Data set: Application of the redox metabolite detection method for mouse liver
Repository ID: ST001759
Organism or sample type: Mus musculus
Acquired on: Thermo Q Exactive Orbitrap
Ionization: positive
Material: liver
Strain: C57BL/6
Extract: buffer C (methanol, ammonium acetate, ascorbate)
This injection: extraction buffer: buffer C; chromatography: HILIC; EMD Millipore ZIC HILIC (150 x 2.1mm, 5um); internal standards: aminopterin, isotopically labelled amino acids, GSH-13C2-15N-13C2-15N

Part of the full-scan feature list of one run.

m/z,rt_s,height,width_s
348.070,440,8.3e4,21
178.152,440,8.2e4,167
332.095,440,5.2e4,21
190.050,440,5.0e4,90
260.197,440,4.1e4,24
153.091,440,4.0e4,146
168.123,440,3.4e4,100
158.100,440,3.2e4,23
102.055,440,2.8e4,15
183.102,440,2.8e4,68
305.303,440,2.5e4,14
262.091,441,2.6e5,18
242.125,441,2.2e5,18
264.106,441,1.6e5,15
192.123,441,1.2e5,17
188.054,441,1.0e5,33
163.053,441,8.7e4,51
218.138,441,8.6e4,15
253.103,441,7.5e4,21
488.301,441,5.7e4,20
220.118,441,5.4e4,18
121.081,441,4.7e4,14
364.117,441,4.5e4,11
200.165,441,4.5e4,104
577.413,441,3.0e4,8
135.080,441,2.8e4,15
327.158,441,2.7e4,12
333.299,441,2.6e4,20
230.027,443,1.6e5,23
208.045,443,1.0e5,23
160.034,443,1.0e5,17
116.074,443,7.4e4,18
435.300,443,6.9e4,146
116.076,443,4.7e4,17
537.355,443,4.1e4,63
263.076,443,3.9e4,17
195.088,443,3.6e4,97
251.070,443,3.6e4,60
156.102,443,3.0e4,26
194.102,443,2.9e4,9
159.149,443,2.4e4,11
190.035,444,1.6e5,23
116.067,444,1.5e5,14
278.065,444,9.3e4,12
206.102,444,5.4e4,18
611.183,444,4.4e4,157
229.235,444,4.3e4,126
116.037,444,4.2e4,15
364.136,444,4.0e4,72
139.112,444,4.0e4,114
270.217,444,3.9e4,95
115.075,444,3.4e4,14
91.054,444,3.4e4,32
133.050,444,3.2e4,14
138.091,444,3.2e4,92
332.005,444,3.1e4,48
457.158,444,3.0e4,29
220.177,444,2.9e4,14
235.080,444,2.9e4,23
90.055,446,1.3e5,17
250.051,446,1.2e5,26
159.065,446,1.1e5,18
276.126,446,6.7e4,15
75.076,446,6.5e4,15
192.168,446,6.1e4,164
200.027,446,5.8e4,20
253.180,446,4.4e4,97
232.169,446,3.8e4,143
125.096,446,3.6e4,66
332.999,446,3.4e4,38
279.031,446,3.3e4,12
400.146,447,2.8e5,14
314.180,447,1.4e5,15
116.075,447,1.3e5,18
174.085,447,9.3e4,20
90.091,447,7.2e4,29
169.134,447,4.6e4,51
273.108,447,3.8e4,15
236.072,447,2.9e4,12
180.159,447,2.8e4,30
247.227,447,2.8e4,32
109.101,447,2.6e4,12
549.412,447,2.5e4,18
360.977,447,2.4e4,18
226.045,449,1.8e5,18
119.049,449,1.8e5,20
588.110,449,1.3e5,15
115.123,449,1.2e5,81
152.071,449,9.7e4,18
211.105,449,9.4e4,14
307.079,449,5.0e4,15
345.020,449,4.7e4,17
238.180,449,3.6e4,11
477.398,449,3.5e4,65
130.068,449,3.0e4,11
126.091,449,2.8e4,21
147.044,450,1.9e5,20
348.091,450,9.8e4,20
145.100,450,7.4e4,18
358.172,450,6.8e4,21
